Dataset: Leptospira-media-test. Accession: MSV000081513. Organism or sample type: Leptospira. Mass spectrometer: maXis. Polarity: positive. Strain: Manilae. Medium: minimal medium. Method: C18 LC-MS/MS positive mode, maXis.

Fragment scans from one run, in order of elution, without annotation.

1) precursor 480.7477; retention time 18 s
142.9461 = 44, 164.9290 = 245, 185.0450 = 112, 203.0520 = 310, 262.9065 = 41, 266.8792 = 40, 284.8847 = 131, 288.8536 = 49, 322.8372 = 41, 365.1045 = 999
366.1083 = 98

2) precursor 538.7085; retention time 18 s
164.9283 = 157, 185.0401 = 146, 203.0541 = 156, 364.8326 = 67, 365.1060 = 999, 366.1124 = 62, 380.9852 = 73, 386.8203 = 63, 426.8161 = 89, 464.7825 = 52

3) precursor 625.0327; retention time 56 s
477.9890 = 42, 540.0066 = 100, 558.0173 = 34, 622.0290 = 999, 623.0318 = 181

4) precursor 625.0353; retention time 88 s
393.9697 = 21, 475.9945 = 24, 477.9889 = 39, 540.0060 = 106, 558.0165 = 39, 622.0289 = 999, 623.0322 = 183

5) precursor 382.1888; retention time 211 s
313.2059 = 267, 331.2118 = 230, 382.1907 = 999

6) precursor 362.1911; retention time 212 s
149.0226 = 520, 207.0588 = 601, 362.1913 = 999

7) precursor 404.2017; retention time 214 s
99.0434 = 68, 277.0935 = 87, 305.1511 = 84, 331.1733 = 54, 349.1826 = 66, 359.2470 = 61, 375.2004 = 70, 379.1784 = 62, 393.2017 = 74, 401.1976 = 116
401.6916 = 145, 404.2024 = 999

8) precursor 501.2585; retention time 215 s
89.0599 = 54, 133.0897 = 78, 207.0521 = 59, 261.1304 = 63, 305.1581 = 54, 349.1847 = 66, 393.2071 = 55, 498.2492 = 474, 498.7537 = 383, 499.2505 = 159
499.7563 = 51, 501.2554 = 999

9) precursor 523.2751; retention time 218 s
89.0597 = 73, 133.0857 = 40, 173.0787 = 39, 199.0920 = 43, 217.1087 = 28, 305.1583 = 32, 349.1876 = 58, 393.2138 = 42, 477.2355 = 30, 481.2722 = 39
498.2458 = 63, 498.7463 = 30, 520.2618 = 525, 520.7693 = 420, 521.2678 = 175, 521.7692 = 66, 523.2731 = 999

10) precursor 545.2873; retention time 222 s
89.0607 = 59, 113.0588 = 21, 133.0841 = 70, 217.1064 = 23, 233.0758 = 61, 243.1218 = 22, 261.1317 = 56, 305.1530 = 46, 337.1068 = 73, 349.1807 = 72
393.2074 = 80, 394.2123 = 18, 437.2309 = 37, 481.2646 = 18, 520.2693 = 24, 520.7642 = 31, 542.2767 = 426, 542.7767 = 266, 543.2799 = 153, 545.2849 = 999

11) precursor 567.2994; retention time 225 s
87.0437 = 33, 89.0611 = 104, 111.0424 = 37, 133.0840 = 159, 134.0925 = 31, 151.0983 = 15, 155.0671 = 42, 157.0838 = 15, 177.1106 = 63, 233.0705 = 15
243.1240 = 45, 261.1288 = 20, 277.0994 = 17, 285.0651 = 23, 287.1505 = 16, 305.1556 = 25, 349.1808 = 36, 350.1834 = 19, 375.2071 = 15, 393.2113 = 52
437.2399 = 39, 481.2542 = 28, 542.2750 = 26, 564.2877 = 313, 564.7915 = 231, 565.2912 = 95, 565.7922 = 31, 567.2989 = 999

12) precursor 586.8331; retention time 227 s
87.0462 = 117, 89.0603 = 323, 95.0503 = 64, 111.0441 = 124, 131.0724 = 81, 133.0857 = 999, 155.0677 = 120, 173.0805 = 100, 177.1091 = 177, 181.0860 = 66
195.1214 = 96, 199.0968 = 126, 217.1072 = 80, 239.1455 = 88, 283.1703 = 66, 287.1436 = 138, 327.1948 = 64, 349.1832 = 271, 375.2119 = 69, 393.2090 = 253
433.2078 = 59, 437.2359 = 284, 438.2402 = 64, 481.2621 = 223, 558.0217 = 136, 564.2948 = 98, 564.7928 = 81, 565.2895 = 81
